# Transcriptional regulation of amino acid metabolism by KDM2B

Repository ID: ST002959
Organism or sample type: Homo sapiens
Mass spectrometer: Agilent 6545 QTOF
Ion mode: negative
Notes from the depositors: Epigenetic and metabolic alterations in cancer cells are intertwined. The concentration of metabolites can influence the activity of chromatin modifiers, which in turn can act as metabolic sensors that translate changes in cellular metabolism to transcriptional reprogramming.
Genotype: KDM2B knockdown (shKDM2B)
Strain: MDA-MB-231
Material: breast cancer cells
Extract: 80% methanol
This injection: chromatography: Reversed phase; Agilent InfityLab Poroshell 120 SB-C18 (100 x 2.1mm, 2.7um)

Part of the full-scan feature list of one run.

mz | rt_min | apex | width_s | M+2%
211.999 | 1.48 | 6.8e4 | 4 | -
329.914 | 1.48 | 6.0e4 | 4 | -
201.801 | 1.48 | 5.6e4 | 9 | -
230.047 | 1.48 | 5.2e4 | 4 | -
305.935 | 1.48 | 5.1e4 | 6 | -
160.024 | 1.48 | 4.8e4 | 6 | -
727.870 | 1.48 | 4.2e4 | 9 | -
379.878 | 1.48 | 4.0e4 | 4 | -
216.928 | 1.49 | 2.7e5 | 8 | -
222.915 | 1.49 | 1.9e5 | 8 | -
274.887 | 1.49 | 1.8e5 | 5 | -
328.804 | 1.49 | 1.8e5 | 5 | -
549.952 | 1.49 | 1.6e5 | 13 | -
198.917 | 1.49 | 1.3e5 | 9 | -
595.958 | 1.49 | 1.0e5 | 12 | -
327.918 | 1.49 | 8.7e4 | 4 | -
386.763 | 1.49 | 8.5e4 | 5 | -
390.757 | 1.49 | 8.3e4 | 6 | -
271.956 | 1.49 | 6.3e4 | 4 | -
290.088 | 1.49 | 5.8e4 | 4 | -
446.718 | 1.49 | 5.7e4 | 4 | -
410.741 | 1.49 | 4.7e4 | 6 | -
385.876 | 1.49 | 4.1e4 | 4 | -
279.987 | 1.49 | 4.0e4 | 6 | -
307.932 | 1.49 | 3.7e4 | 6 | -
414.805 | 1.49 | 3.5e4 | 6 | -
502.633 | 1.49 | 3.5e4 | 5 | -
225.986 | 1.49 | 3.4e4 | 9 | -
228.902 | 1.50 | 2.7e5 | 11 | -
286.861 | 1.50 | 2.0e5 | 8 | -
230.899 | 1.50 | 1.7e5 | 8 | -
288.859 | 1.50 | 1.7e5 | 8 | -
306.919 | 1.50 | 1.6e5 | 8 | -
246.992 | 1.50 | 1.4e5 | 4 | -
298.887 | 1.50 | 1.1e5 | 8 | -
155.045 | 1.50 | 1.0e5 | 2 | -
256.876 | 1.50 | 9.3e4 | 10 | -
244.897 | 1.50 | 7.7e4 | 16 | -
346.817 | 1.50 | 6.9e4 | 8 | -
374.906 | 1.50 | 6.5e4 | 6 | -
354.849 | 1.50 | 6.2e4 | 8 | -
356.846 | 1.50 | 5.7e4 | 6 | -
390.115 | 1.50 | 5.5e4 | 5 | -
448.715 | 1.50 | 4.5e4 | 4 | -
504.943 | 1.50 | 4.3e4 | 11 | -
382.722 | 1.50 | 3.9e4 | 6 | -
239.043 | 1.50 | 3.9e4 | 4 | -
140.911 | 1.50 | 3.7e4 | 6 | -
166.014 | 1.50 | 3.7e4 | 6 | -
174.008 | 1.50 | 3.6e4 | 9 | -
221.121 | 1.50 | 3.6e4 | 19 | -
268.942 | 1.50 | 3.5e4 | 8 | -
238.931 | 1.51 | 3.0e5 | 10 | 43
134.942 | 1.51 | 2.9e5 | 7 | -
231.098 | 1.51 | 2.5e5 | 4 | -
164.835 | 1.51 | 2.0e5 | 8 | -
296.889 | 1.51 | 1.7e5 | 9 | -
217.029 | 1.51 | 1.5e5 | 6 | -
232.944 | 1.51 | 1.4e5 | 12 | -
506.156 | 1.51 | 1.1e5 | 4 | -
296.044 | 1.51 | 8.0e4 | 4 | -
289.058 | 1.51 | 7.4e4 | 4 | -
274.062 | 1.51 | 6.5e4 | 3 | -
100.007 | 1.51 | 5.8e4 | 9 | -
238.085 | 1.51 | 5.3e4 | 4 | -
344.820 | 1.51 | 5.0e4 | 6 | -
302.856 | 1.51 | 4.9e4 | 8 | -
298.041 | 1.51 | 4.5e4 | 4 | -
366.874 | 1.51 | 4.5e4 | 5 | -
242.078 | 1.51 | 4.3e4 | 6 | -
384.935 | 1.51 | 4.2e4 | 11 | -
248.114 | 1.51 | 4.1e4 | 3 | -
118.929 | 1.51 | 4.0e4 | 11 | -
424.834 | 1.51 | 3.8e4 | 8 | -
194.058 | 1.53 | 1.5e5 | 4 | -
497.101 | 1.53 | 1.4e5 | 4 | -
199.037 | 1.53 | 1.1e5 | 4 | -
282.913 | 1.53 | 1.0e5 | 4 | -
316.947 | 1.53 | 9.9e4 | 9 | -
364.878 | 1.53 | 7.9e4 | 6 | -
163.060 | 1.53 | 7.7e4 | 6 | -
308.916 | 1.53 | 7.2e4 | 6 | -
184.058 | 1.53 | 6.7e4 | 3 | -
290.903 | 1.53 | 6.5e4 | 8 | -
254.926 | 1.53 | 6.2e4 | 8 | -
519.084 | 1.53 | 5.9e4 | 6 | -
252.017 | 1.53 | 4.4e4 | 3 | -
312.885 | 1.53 | 4.1e4 | 6 | -
252.905 | 1.53 | 4.1e4 | 5 | -
528.138 | 1.53 | 4.1e4 | 4 | -
209.003 | 1.53 | 3.4e4 | 10 | -
166.995 | 1.54 | 2.2e5 | 4 | -
320.092 | 1.54 | 1.9e5 | 4 | -
204.969 | 1.54 | 1.6e5 | 4 | -
176.036 | 1.54 | 1.5e5 | 10 | -
264.973 | 1.54 | 1.4e5 | 4 | -
228.064 | 1.54 | 1.1e5 | 20 | -
284.910 | 1.54 | 9.6e4 | 4 | -
213.001 | 1.54 | 7.9e4 | 4 | -
129.054 | 1.54 | 7.6e4 | 25 | -
281.055 | 1.54 | 4.5e4 | 4 | -
586.060 | 1.54 | 3.8e4 | 6 | -
271.048 | 1.54 | 3.4e4 | 5 | -
243.062 | 1.55 | 1.8e5 | 4 | -
514.059 | 1.55 | 9.5e4 | 3 | -
579.889 | 1.55 | 9.5e4 | 3 | -
646.033 | 1.55 | 6.5e4 | 4 | -
525.970 | 1.55 | 6.5e4 | 4 | -
531.958 | 1.55 | 4.9e4 | 4 | -
897.015 | 1.55 | 4.1e4 | 4 | -
668.016 | 1.55 | 4.1e4 | 4 | -
439.096 | 1.55 | 4.1e4 | 4 | -
127.000 | 1.55 | 4.0e4 | 8 | -
637.847 | 1.55 | 3.6e4 | 4 | -
497.951 | 1.55 | 3.5e4 | 4 | -
321.019 | 1.55 | 3.4e4 | 3 | -
382.032 | 1.56 | 2.9e5 | 4 | -
715.100 | 1.56 | 2.4e5 | 4 | -
519.932 | 1.56 | 2.2e5 | 4 | 91
523.972 | 1.56 | 2.1e5 | 4 | -
482.961 | 1.56 | 1.5e5 | 15 | -
299.038 | 1.56 | 1.3e5 | 4 | -
773.059 | 1.56 | 1.0e5 | 3 | -
492.077 | 1.56 | 9.7e4 | 3 | -
539.990 | 1.56 | 9.6e4 | 4 | -
581.933 | 1.56 | 8.6e4 | 4 | -
529.960 | 1.56 | 7.0e4 | 3 | -
875.035 | 1.56 | 6.7e4 | 4 | -
392.061 | 1.56 | 6.5e4 | 4 | -
610.057 | 1.56 | 6.3e4 | 5 | -
577.890 | 1.56 | 6.3e4 | 4 | -
583.930 | 1.56 | 4.9e4 | 4 | -
534.003 | 1.56 | 4.5e4 | 4 | -
559.950 | 1.56 | 4.2e4 | 3 | -
641.890 | 1.56 | 3.6e4 | 4 | -
394.045 | 1.57 | 2.8e5 | 4 | -
683.151 | 1.57 | 1.6e5 | 4 | -
416.028 | 1.57 | 1.1e5 | 4 | -
456.046 | 1.57 | 9.8e4 | 3 | -
225.061 | 1.57 | 9.5e4 | 7 | -
705.134 | 1.57 | 8.7e4 | 3 | -
372.064 | 1.57 | 6.8e4 | 4 | -
475.983 | 1.57 | 6.5e4 | 3 | -
418.025 | 1.57 | 4.9e4 | 3 | -
88.003 | 1.57 | 4.5e4 | 15 | -
358.069 | 1.57 | 4.4e4 | 3 | -
591.962 | 1.57 | 3.6e4 | 3 | -
170.943 | 1.59 | 3.1e5 | 10 | -
434.065 | 1.59 | 1.7e5 | 4 | -
173.005 | 1.59 | 1.7e5 | 10 | -
245.031 | 1.59 | 9.9e4 | 3 | -
170.023 | 1.59 | 5.6e4 | 4 | -
853.052 | 1.59 | 5.3e4 | 4 | -
247.028 | 1.59 | 4.1e4 | 4 | -
223.049 | 1.59 | 3.8e4 | 3 | -
410.028 | 1.60 | 1.5e5 | 4 | -
384.031 | 1.60 | 9.3e4 | 6 | -
219.009 | 1.60 | 5.2e4 | 4 | -
604.906 | 1.60 | 4.9e4 | 6 | -
210.983 | 1.60 | 4.2e4 | 8 | -
266.905 | 1.60 | 3.7e4 | 11 | -
454.004 | 1.61 | 1.4e5 | 2 | -
166.050 | 1.61 | 8.9e4 | 3 | -
244.094 | 1.61 | 5.4e4 | 3 | -
669.136 | 1.62 | 3.0e5 | 3 | -
653.141 | 1.62 | 2.8e5 | 3 | -
360.048 | 1.62 | 2.6e5 | 7 | -
733.118 | 1.62 | 2.3e5 | 6 | -
679.106 | 1.62 | 2.0e5 | 2 | -
835.055 | 1.62 | 1.2e5 | 3 | -
374.063 | 1.62 | 7.1e4 | 7 | -
665.153 | 1.62 | 6.8e4 | 3 | -
813.070 | 1.63 | 2.1e5 | 8 | -
964.209 | 1.63 | 2.0e5 | 6 | -
111.019 | 1.63 | 1.2e5 | 17 | -
1086.277 | 1.63 | 1.1e5 | 3 | -
390.038 | 1.63 | 9.8e4 | 5 | -
866.660 | 1.63 | 8.4e4 | 3 | -
942.727 | 1.63 | 6.7e4 | 3 | -
278.125 | 1.64 | 2.7e5 | 8 | -
1098.254 | 1.64 | 2.7e5 | 3 | -
260.071 | 1.64 | 2.7e5 | 5 | -
931.236 | 1.64 | 2.5e5 | 3 | -
1084.777 | 1.64 | 2.5e5 | 3 | -
629.156 | 1.64 | 2.1e5 | 4 | -
1075.288 | 1.64 | 1.9e5 | 3 | -
945.219 | 1.64 | 1.3e5 | 3 | -
1095.764 | 1.64 | 1.1e5 | 3 | -
1110.250 | 1.64 | 1.1e5 | 3 | -
538.147 | 1.64 | 1.0e5 | 4 | -
651.116 | 1.64 | 1.0e5 | 6 | -
228.098 | 1.64 | 9.3e4 | 3 | -
627.140 | 1.64 | 8.4e4 | 4 | -
749.101 | 1.64 | 8.0e4 | 7 | -
160.006 | 1.64 | 7.6e4 | 3 | -
156.029 | 1.64 | 7.4e4 | 3 | -
274.104 | 1.64 | 7.3e4 | 4 | -
369.071 | 1.64 | 6.8e4 | 5 | -
337.082 | 1.64 | 6.8e4 | 3 | -
276.065 | 1.64 | 5.8e4 | 3 | -
